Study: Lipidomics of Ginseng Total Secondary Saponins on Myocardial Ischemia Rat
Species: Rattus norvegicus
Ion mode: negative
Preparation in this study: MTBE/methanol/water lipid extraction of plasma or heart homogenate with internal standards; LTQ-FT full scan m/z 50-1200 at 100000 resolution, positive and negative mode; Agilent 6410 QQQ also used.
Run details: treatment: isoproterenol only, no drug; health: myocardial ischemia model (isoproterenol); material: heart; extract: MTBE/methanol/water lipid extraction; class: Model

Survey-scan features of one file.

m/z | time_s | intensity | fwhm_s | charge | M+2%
966.549 | 710 | 8.2e3 | 4 | 1 | -
845.533 | 710 | 6.0e3 | 7 | 1 | -
713.443 | 710 | 1.8e3 | 12 | - | -
905.477 | 711 | 1.3e4 | 5 | 1 | -
795.498 | 711 | 6.0e3 | 6 | - | -
823.492 | 711 | 5.6e3 | 5 | - | -
918.493 | 711 | 5.0e3 | 10 | 1 | -
973.465 | 711 | 4.4e3 | 5 | - | -
805.408 | 711 | 3.8e3 | 8 | - | -
865.451 | 711 | 2.8e3 | 4 | - | -
438.749 | 712 | 1.1e4 | 5 | 2 | -
748.514 | 712 | 3.4e3 | 6 | - | -
827.460 | 712 | 2.6e3 | 4 | - | -
432.744 | 712 | 1.7e3 | 6 | - | -
769.707 | 712 | 1.3e3 | 4 | - | -
907.534 | 713 | 9.9e3 | 8 | 1 | -
855.478 | 713 | 1.1e3 | 4 | - | -
1010.536 | 715 | 8.2e3 | 4 | - | -
891.549 | 715 | 5.0e3 | 7 | - | -
828.479 | 715 | 3.8e3 | 7 | - | -
437.285 | 715 | 3.7e3 | 4 | - | -
600.389 | 715 | 3.0e3 | 10 | - | -
875.501 | 715 | 1.6e3 | 5 | - | -
874.800 | 715 | 9.7e2 | 4 | - | -
795.518 | 716 | 1.4e4 | 7 | 1 | -
745.502 | 716 | 9.1e3 | 5 | - | -
821.533 | 716 | 4.5e3 | 4 | 1 | -
836.522 | 716 | 3.6e3 | 9 | 1 | -
791.489 | 716 | 2.2e3 | 8 | - | -
856.580 | 716 | 1.9e3 | 7 | 1 | -
826.513 | 716 | 1.8e3 | 10 | - | -
865.452 | 716 | 1.8e3 | 12 | - | -
925.504 | 717 | 7.7e3 | 7 | 1 | -
842.517 | 717 | 7.3e3 | 4 | - | -
742.499 | 717 | 5.0e3 | 12 | - | -
1018.469 | 717 | 4.7e3 | 4 | - | -
428.759 | 717 | 4.7e3 | 5 | - | -
901.520 | 717 | 2.9e3 | 13 | - | -
853.530 | 717 | 1.6e3 | 10 | - | -
875.819 | 717 | 1.1e3 | 7 | - | -
900.575 | 718 | 1.4e4 | 5 | 1 | -
836.543 | 718 | 1.2e4 | 5 | 1 | -
832.512 | 718 | 5.8e3 | 5 | - | -
875.601 | 718 | 3.3e3 | 8 | - | -
909.549 | 719 | 9.8e3 | 5 | - | -
922.482 | 719 | 8.6e3 | 4 | - | -
412.272 | 719 | 8.2e3 | 5 | - | -
927.537 | 719 | 4.6e3 | 14 | 1 | -
950.487 | 719 | 2.5e3 | 11 | - | -
787.471 | 719 | 2.3e3 | 5 | - | -
782.497 | 720 | 1.4e4 | 6 | 1 | -
400.272 | 720 | 6.9e3 | 4 | - | -
441.766 | 720 | 5.1e3 | 5 | - | -
884.486 | 720 | 2.6e3 | 5 | - | -
952.480 | 720 | 2.4e3 | 5 | - | -
667.442 | 721 | 9.7e3 | 6 | - | -
763.560 | 721 | 7.5e3 | 6 | - | -
951.521 | 721 | 6.0e3 | 6 | 1 | -
786.488 | 721 | 4.9e3 | 5 | - | -
824.523 | 721 | 4.8e3 | 5 | - | -
944.563 | 721 | 2.8e3 | 5 | - | -
850.398 | 721 | 2.0e3 | 4 | - | -
986.535 | 722 | 1.2e4 | 5 | 1 | -
790.539 | 722 | 7.0e3 | 5 | 1 | -
934.521 | 722 | 4.7e3 | 9 | - | -
748.492 | 722 | 4.7e3 | 6 | - | -
927.519 | 722 | 4.0e3 | 6 | - | -
719.487 | 722 | 3.9e3 | 6 | - | -
686.476 | 722 | 2.5e3 | 5 | - | -
820.513 | 723 | 1.1e4 | 6 | 1 | -
758.498 | 723 | 1.1e4 | 5 | 1 | -
429.766 | 723 | 3.2e3 | 4 | - | -
852.624 | 723 | 1.3e3 | 6 | - | -
962.536 | 724 | 8.4e3 | 4 | - | -
766.539 | 724 | 7.0e3 | 6 | - | -
910.523 | 724 | 3.7e3 | 7 | - | -
804.479 | 724 | 2.6e3 | 6 | - | -
800.524 | 724 | 2.2e3 | 14 | - | -
852.484 | 724 | 1.6e3 | 8 | - | -
852.603 | 724 | 1.1e3 | 7 | - | -
413.285 | 725 | 1.1e4 | 4 | - | -
816.531 | 725 | 7.5e3 | 4 | 1 | -
808.513 | 725 | 6.5e3 | 16 | 1 | -
821.534 | 725 | 5.7e3 | 6 | - | -
865.571 | 725 | 2.7e3 | 4 | - | -
826.811 | 725 | 2.5e3 | 4 | - | -
827.445 | 725 | 1.5e3 | 6 | - | -
813.489 | 726 | 8.1e3 | 3 | - | -
846.530 | 726 | 7.4e3 | 4 | - | -
831.499 | 726 | 5.6e3 | 5 | - | -
853.498 | 726 | 3.1e3 | 4 | - | -
851.150 | 726 | 1.6e3 | 7 | 3 | -
867.517 | 727 | 1.3e4 | 16 | 1 | 12
871.534 | 727 | 1.0e4 | 5 | - | -
851.471 | 727 | 4.8e3 | 7 | - | -
851.420 | 727 | 2.9e3 | 9 | 3 | -
850.263 | 727 | 2.8e3 | 8 | 2 | -
851.722 | 727 | 2.6e3 | 10 | - | -
850.301 | 727 | 2.5e3 | 10 | 2 | -
850.225 | 727 | 1.8e3 | 12 | - | -
849.981 | 727 | 1.8e3 | 8 | 3 | -
840.531 | 728 | 9.7e3 | 13 | 1 | -
867.550 | 728 | 7.7e3 | 6 | 1 | -
851.600 | 728 | 7.1e3 | 6 | - | -
851.626 | 728 | 5.9e3 | 5 | - | -
854.569 | 728 | 5.5e3 | 7 | - | -
851.479 | 728 | 5.1e3 | 6 | - | -
851.461 | 728 | 3.9e3 | 5 | - | -
851.687 | 728 | 2.7e3 | 7 | - | -
851.410 | 728 | 2.7e3 | 12 | 3 | -
851.680 | 728 | 2.7e3 | 9 | - | -
850.863 | 728 | 2.7e3 | 8 | 2 | -
850.799 | 728 | 2.6e3 | 12 | - | -
851.445 | 728 | 2.6e3 | 12 | 2 | -
851.795 | 728 | 2.5e3 | 11 | - | -
850.780 | 728 | 2.4e3 | 10 | - | -
850.842 | 728 | 2.4e3 | 7 | 2 | -
850.887 | 728 | 2.4e3 | 9 | 3 | -
850.279 | 728 | 2.4e3 | 10 | 2 | -
850.899 | 728 | 2.4e3 | 10 | 3 | -
850.871 | 728 | 2.3e3 | 7 | 3 | -
864.577 | 728 | 2.3e3 | 7 | - | -
850.236 | 728 | 1.9e3 | 8 | 2 | -
850.921 | 728 | 1.9e3 | 7 | 2 | -
851.743 | 728 | 1.8e3 | 9 | - | -
851.709 | 728 | 1.8e3 | 12 | - | -
850.967 | 728 | 1.7e3 | 8 | - | -
747.805 | 728 | 1.5e3 | 8 | - | -
764.555 | 729 | 7.4e3 | 5 | - | -
847.534 | 729 | 3.9e3 | 9 | - | -
850.346 | 729 | 3.8e3 | 6 | 3 | -
850.828 | 729 | 2.4e3 | 8 | 2 | -
850.309 | 729 | 2.1e3 | 13 | 2 | -
850.249 | 729 | 1.9e3 | 7 | - | -
796.513 | 730 | 1.2e4 | 5 | 1 | -
831.527 | 730 | 4.3e3 | 6 | - | -
813.552 | 730 | 3.4e3 | 5 | - | -
747.162 | 730 | 2.3e3 | 7 | - | -
747.818 | 730 | 1.8e3 | 4 | - | -
747.828 | 730 | 1.8e3 | 4 | - | -
838.539 | 732 | 1.1e4 | 5 | - | -
838.559 | 732 | 7.2e3 | 10 | 1 | -
775.598 | 732 | 3.9e3 | 4 | - | -
869.555 | 732 | 3.9e3 | 8 | - | -
814.560 | 733 | 1.1e4 | 5 | - | -
944.563 | 733 | 8.2e3 | 5 | - | -
438.287 | 733 | 8.0e3 | 4 | - | -
822.528 | 733 | 5.6e3 | 9 | 1 | -
810.564 | 733 | 3.3e3 | 8 | - | -
902.591 | 734 | 1.0e4 | 7 | - | -
417.264 | 735 | 8.4e3 | 5 | 2 | -
920.564 | 735 | 7.8e3 | 14 | - | -
856.510 | 735 | 5.3e3 | 7 | - | -
816.530 | 736 | 1.1e4 | 6 | 1 | -
843.549 | 737 | 7.4e3 | 5 | - | -
773.534 | 737 | 6.6e3 | 8 | 1 | -
826.252 | 737 | 4.8e3 | 4 | 2 | -
826.290 | 737 | 4.2e3 | 4 | 2 | -
826.299 | 737 | 4.1e3 | 7 | 2 | -
826.912 | 737 | 3.6e3 | 8 | - | -
826.820 | 737 | 3.6e3 | 6 | - | -
826.283 | 737 | 3.3e3 | 5 | 2 | -
826.880 | 737 | 2.9e3 | 5 | 2 | -
827.682 | 737 | 2.9e3 | 7 | - | -
826.245 | 737 | 2.9e3 | 4 | 2 | -
798.529 | 737 | 2.8e3 | 7 | - | -
826.184 | 737 | 2.4e3 | 4 | - | -
827.724 | 737 | 2.4e3 | 4 | - | -
826.160 | 737 | 2.2e3 | 4 | - | -
825.613 | 737 | 2.1e3 | 6 | 2 | -
826.070 | 737 | 2.0e3 | 4 | - | -
904.570 | 738 | 7.0e3 | 5 | - | -
827.665 | 738 | 5.6e3 | 7 | - | -
826.307 | 738 | 4.6e3 | 5 | 2 | -
826.835 | 738 | 4.4e3 | 5 | - | -
826.264 | 738 | 4.3e3 | 4 | 2 | -
826.893 | 738 | 4.1e3 | 5 | - | -
826.235 | 738 | 3.6e3 | 4 | 2 | -
826.212 | 738 | 3.4e3 | 4 | - | -
826.872 | 738 | 3.0e3 | 4 | 2 | -
826.939 | 738 | 2.8e3 | 5 | - | -
826.135 | 738 | 2.6e3 | 4 | - | -
825.695 | 738 | 2.2e3 | 5 | - | -
442.780 | 739 | 4.5e3 | 4 | - | -
864.575 | 740 | 1.2e4 | 5 | 1 | -
749.581 | 740 | 1.1e4 | 6 | - | -
814.538 | 740 | 5.2e3 | 5 | - | -
886.518 | 740 | 5.1e3 | 6 | - | -
802.200 | 740 | 3.2e3 | 5 | 2 | -
803.533 | 741 | 8.9e3 | 8 | - | -
803.596 | 741 | 7.6e3 | 5 | - | -
921.567 | 741 | 4.0e3 | 12 | - | -
829.529 | 741 | 3.2e3 | 7 | - | -
802.831 | 741 | 3.0e3 | 4 | - | -
803.734 | 741 | 2.6e3 | 5 | - | -
802.238 | 741 | 2.4e3 | 5 | - | -
430.774 | 742 | 8.0e3 | 4 | - | -
792.533 | 742 | 7.7e3 | 5 | - | -
761.581 | 743 | 1.3e4 | 6 | 1 | -
760.513 | 743 | 8.9e3 | 7 | 1 | -
